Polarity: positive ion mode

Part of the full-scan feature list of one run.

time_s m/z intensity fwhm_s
404 508.378 8.3e4 4
404 452.313 4.6e4 4
408 490.328 7.0e4 3
411 452.313 5.3e4 3
412 428.373 7.4e5 3
412 428.584 3.4e4 2
413 341.304 3.2e4 3
413 482.322 4.2e4 3
414 524.372 7.3e4 3
415 454.389 2.2e5 3
415 455.390 4.5e4 3
420 285.241 9.0e4 3
420 387.206 4.4e4 2
420 425.215 1.9e5 3
421 214.920 7.3e5 1
421 84.960 6.1e5 1
421 782.565 6.6e4 5
421 725.556 3.1e4 4
422 482.326 2.2e6 3
422 504.307 2.2e5 3
422 464.315 1.3e5 3
422 341.306 1.0e5 3
422 482.546 8.6e4 3
422 260.641 8.3e4 4
422 520.271 4.9e4 3
422 477.229 3.5e4 3
422 482.721 3.0e4 3
422 501.298 2.4e4 3
423 522.322 3.3e4 3
423 524.372 2.8e6 3
423 546.353 9.0e5 3
423 281.666 1.5e5 3
423 524.606 1.2e5 3
423 524.785 4.3e4 3
423 546.588 3.7e4 3
423 562.326 3.7e4 3
423 608.324 3.6e4 3
423 487.278 3.2e4 3
423 282.164 4.0e4 3
424 104.106 8.3e4 4
428 508.341 8.2e4 3
428 425.266 3.5e5 3
428 403.286 3.0e5 3
428 184.113 6.8e4 3
428 221.120 5.9e4 3
428 385.255 3.7e4 2
428 487.237 3.5e4 3
429 550.388 2.0e5 3
429 311.255 1.4e5 3
429 413.222 9.4e4 3
429 237.222 8.2e4 3
429 329.269 8.1e4 3
429 348.244 4.5e4 3
429 219.210 3.2e4 3
432 341.178 2.8e4 3
433 303.231 9.9e4 2
433 735.417 8.0e4 3
433 252.643 4.0e4 3
433 504.280 2.4e4 3
434 466.332 1.8e6 3
434 488.312 1.6e5 3
434 466.549 9.1e4 3
434 337.274 6.0e4 3
434 263.237 3.8e4 3
434 526.314 3.6e4 8
434 466.721 3.1e4 3
434 197.120 2.4e4 2
435 508.374 7.1e4 3
435 510.391 2.2e5 3
435 379.284 1.8e5 3
435 401.267 1.0e5 3
435 209.120 4.7e4 3
435 287.236 2.5e4 3
436 456.404 1.1e5 3
437 482.420 6.6e4 3
437 279.233 5.4e4 3
439 492.345 2.5e5 3
440 337.274 3.0e5 3
440 263.237 2.5e5 3
440 377.266 1.7e5 3
440 374.258 1.4e5 2
440 197.121 1.3e5 3
440 245.227 1.3e5 3
440 439.236 1.2e5 3
440 355.286 1.2e5 3
440 319.195 3.2e4 3
440 551.396 2.9e4 2
440 366.269 2.4e4 3
440 536.408 5.8e4 3
441 405.302 7.8e4 3
441 427.283 5.2e4 3
446 492.345 1.0e5 4
447 536.406 3.4e4 4
448 329.249 6.2e5 3
448 367.194 1.2e5 3
448 373.211 7.7e4 3
448 385.167 4.5e4 3
448 518.360 4.4e4 3
448 311.237 3.8e4 3
449 305.248 1.5e5 3
449 562.424 3.4e4 4
450 84.960 5.4e5 1
451 427.285 4.2e4 3
451 405.301 3.9e4 2
452 381.302 8.5e4 2
452 403.282 3.9e4 2
452 237.222 1.7e5 3
452 219.210 4.4e4 3
452 311.152 3.3e4 3
452 352.179 3.2e4 3
453 742.501 2.5e5 2
454 714.469 8.5e5 3
454 735.398 7.8e5 3
454 473.193 6.0e5 2
454 307.131 1.8e5 2
454 455.181 3.7e4 2
454 368.199 3.7e4 2
454 714.737 3.4e4 2
454 473.416 2.4e4 2
454 719.427 4.6e6 4
454 719.696 3.7e5 3
454 719.806 1.5e5 2
454 719.910 1.2e5 3
454 720.042 8.6e4 3
454 721.218 2.6e4 1
455 741.404 8.6e4 3
455 510.451 6.5e4 2
455 717.409 4.0e5 2
455 343.196 1.3e5 3
455 305.250 2.5e6 3
455 782.565 9.3e5 3
455 760.586 9.0e5 38
455 703.573 2.9e5 33
455 287.239 2.8e5 3
455 808.582 2.7e5 3
455 786.599 2.2e5 38
455 780.551 1.4e5 3
455 361.169 1.4e5 3
455 758.567 1.1e5 40
455 726.558 9.7e4 3
455 269.227 9.0e4 3
455 305.565 5.4e4 3
455 221.154 4.5e4 3
455 782.851 3.0e4 2
455 768.582 2.7e4 3
455 235.169 2.5e4 3
455 437.302 2.5e4 21
456 349.211 8.9e4 4
456 270.279 3.0e4 3
457 313.276 5.5e5 3
457 282.281 2.7e4 4
458 368.426 4.9e4 4
459 407.315 3.2e4 3
459 331.266 4.9e5 2
459 387.182 3.3e4 3
459 369.210 2.4e4 2
460 375.228 3.2e4 4
461 782.565 1.9e6 3
461 725.554 6.5e5 3
461 808.582 6.1e5 3
461 263.237 5.5e5 3
461 780.551 3.0e5 3
461 245.227 1.3e5 3
461 806.564 1.1e5 3
461 756.551 8.6e4 3
461 782.851 7.7e4 3
461 850.552 5.8e4 3
461 804.549 5.8e4 3
461 768.581 5.7e4 3
461 754.537 4.9e4 3
461 794.596 4.4e4 3
461 281.247 3.4e4 3
461 798.541 3.2e4 3
461 832.580 3.1e4 3
461 319.196 2.7e4 3
461 481.266 2.6e4 3
462 337.169 1.7e5 3
463 247.241 2.5e4 3
463 339.291 2.4e5 3
463 357.302 1.2e5 3
463 265.253 7.9e4 3
463 429.297 1.0e5 3
464 407.315 1.4e5 3
464 313.276 9.8e5 3
464 353.267 3.7e4 3
464 415.236 3.1e4 3
464 350.259 2.8e4 3
468 282.222 2.1e5 2
469 331.262 2.5e4 3
469 339.291 5.0e5 3
469 357.302 3.1e5 3
469 265.253 1.9e5 3
469 376.275 4.2e4 3
469 441.252 3.1e4 3
470 379.283 1.5e5 4
471 289.254 2.5e4 3
471 307.264 3.6e5 3
471 363.182 1.1e5 3
471 351.228 3.0e4 3
472 782.851 3.4e4 3
472 539.350 4.2e4 3
474 90.508 3.9e4 23
475 141.984 3.8e4 24
475 139.989 1.1e5 25
476 565.365 4.6e4 3
477 488.358 2.8e4 77
479 494.360 6.1e4 4
480 125.987 2.6e4 1
481 333.280 1.5e5 3
481 520.378 1.3e5 4
481 542.357 4.9e4 4
481 377.244 4.8e4 3
482 406.332 1.1e5 6
482 338.342 7.8e4 4
482 198.185 6.4e4 90
482 675.542 3.6e4 11
482 196.171 1.9e5 89
483 734.567 2.6e4 49
483 538.423 2.5e4 3
485 564.440 6.3e4 3
485 395.219 3.7e4 3
486 586.420 1.2e5 5
486 867.541 2.9e4 22
488 537.341 4.2e4 16
489 780.550 5.7e5 4
489 727.570 3.3e5 4
489 782.851 1.4e5 4
489 754.537 9.8e4 3
489 768.580 9.2e4 4
489 697.523 7.6e4 6
489 723.521 5.6e4 3
489 832.578 5.3e4 4
489 778.535 4.9e4 4
489 766.570 4.0e4 4
489 725.830 3.8e4 3
489 581.366 3.4e4 13
489 752.522 3.3e4 4
489 405.261 3.1e4 64
489 782.565 3.0e6 6
489 808.582 1.1e6 4
489 725.554 1.1e6 4
489 806.564 2.3e5 4
489 756.551 2.0e5 4
489 804.549 1.4e5 3
489 850.552 8.1e4 7
489 794.597 7.8e4 4
489 493.312 4.8e4 52
489 783.074 4.5e4 3
489 798.540 4.2e4 8
489 828.549 4.1e4 4
489 265.253 3.7e4 4
489 808.867 2.9e4 3
489 834.592 2.6e4 4
489 449.288 4.4e4 58
491 612.434 3.1e4 4
492 590.451 2.7e4 4
493 310.310 2.5e4 12
494 284.295 3.2e4 3
511 561.412 3.2e4 4
511 605.439 2.7e4 4
515 413.266 4.5e5 4
515 391.284 5.8e4 4
519 804.549 3.3e4 5
525 338.342 2.0e5 3
533 520.509 2.6e4 7
600 216.918 2.4e4 2
613 429.373 6.1e4 4
631 124.088 3.2e5 6
634 102.128 3.1e4 6
635 144.983 1.8e6 2
635 103.956 1.1e6 2
635 493.312 7.3e4 3
635 537.339 7.0e4 2
635 581.367 6.3e4 2
635 449.288 6.2e4 3
635 405.261 4.7e4 2
635 413.266 4.5e4 2
635 147.103 4.0e4 2
635 625.392 3.9e4 2
635 118.122 2.6e4 6
635 106.059 2.5e4 1
635 165.112 2.7e4 2
636 850.552 5.2e5 1
636 725.553 3.8e5 1
636 876.568 2.1e5 1
636 798.540 1.8e5 1
636 848.540 1.3e5 1
636 878.581 1.2e5 1
636 247.167 9.2e4 1
636 349.183 5.2e4 2
636 874.553 4.3e4 2
636 261.130 3.4e4 2
636 305.158 3.4e4 2
636 782.565 2.4e6 2
636 808.582 1.2e6 1
636 810.596 8.5e5 2
636 780.551 7.8e5 2
636 806.565 3.9e5 2
636 756.551 2.3e5 2
636 832.578 1.4e5 2
636 754.537 1.3e5 2
636 834.594 1.1e5 2
636 768.573 9.7e4 2
636 782.851 8.7e4 1
636 766.566 7.5e4 1
636 804.553 6.2e4 2
636 828.549 4.6e4 2
636 826.563 3.9e4 1
636 723.493 3.2e4 2
636 784.580 7.2e5 2
636 214.918 2.6e5 2
636 794.596 9.4e4 2
636 371.263 9.1e4 2
636 413.786 6.5e4 3
636 786.881 4.2e4 1
636 844.534 4.1e4 2
636 344.877 4.0e4 1
636 779.556 3.8e4 1
636 778.551 3.8e4 1
636 474.833 3.0e4 1
636 232.927 2.8e4 1
636 198.939 2.6e4 2
636 273.914 2.6e4 1
636 742.557 2.4e4 2
636 760.586 5.2e6 2
636 786.600 2.0e6 2
636 758.567 1.5e6 2
636 788.615 1.0e6 2
636 703.572 5.2e5 2
636 734.566 3.7e5 2
636 399.769 2.9e5 2
636 732.555 2.1e5 2
636 478.330 2.1e5 2
636 760.863 1.9e5 2
636 705.587 1.9e5 2
636 746.590 1.6e5 2
636 744.573 1.6e5 2
636 412.776 1.4e5 2
636 772.610 1.3e5 2
636 752.555 1.1e5 2
636 398.762 1.1e5 2
636 504.344 7.9e4 2
636 506.360 5.7e4 2
636 770.607 5.7e4 2
636 813.683 5.7e4 2
636 724.519 5.5e4 2
636 745.588 5.1e4 1
636 750.535 4.8e4 2
636 411.768 4.8e4 2
636 603.533 4.1e4 2
636 372.270 4.0e4 3
636 184.072 3.7e4 2
636 718.574 3.7e4 2
636 239.966 3.6e4 2
636 776.555 3.4e4 2
636 321.209 3.1e4 2
636 464.748 3.1e4 2
636 395.757 2.9e4 2
636 319.193 2.8e4 2
636 700.525 2.8e4 2
636 386.760 2.6e4 2
637 230.889 6.2e4 2
637 407.755 2.9e4 2
637 139.987 2.2e5 4
637 98.961 3.7e4 4
637 287.888 2.5e4 2
637 137.987 9.4e4 4
637 165.986 3.2e4 4
637 163.989 2.9e4 2
638 96.961 5.2e4 5
638 174.954 2.5e4 3
638 172.956 5.7e4 3
638 124.086 5.0e4 6
638 131.929 3.2e4 3
639 142.976 3.1e4 10
639 113.964 3.4e5 37
639 128.951 2.3e5 33
639 89.507 5.4e4 8
639 169.977 3.8e4 20
640 81.521 2.4e4 8
641 158.960 6.6e4 18
642 130.967 2.4e5 15
642 219.899 2.5e4 10
642 125.987 2.2e5 21
644 97.992 5.7e4 15
644 208.943 2.4e4 15
653 154.990 6.4e4 39
660 214.920 9.1e5 2
660 84.960 7.3e5 1
660 241.982 3.2e4 3
660 141.960 2.6e5 43
660 182.985 4.1e4 28
690 214.920 8.2e5 1
690 84.960 7.7e5 1
690 344.880 1.5e5 1
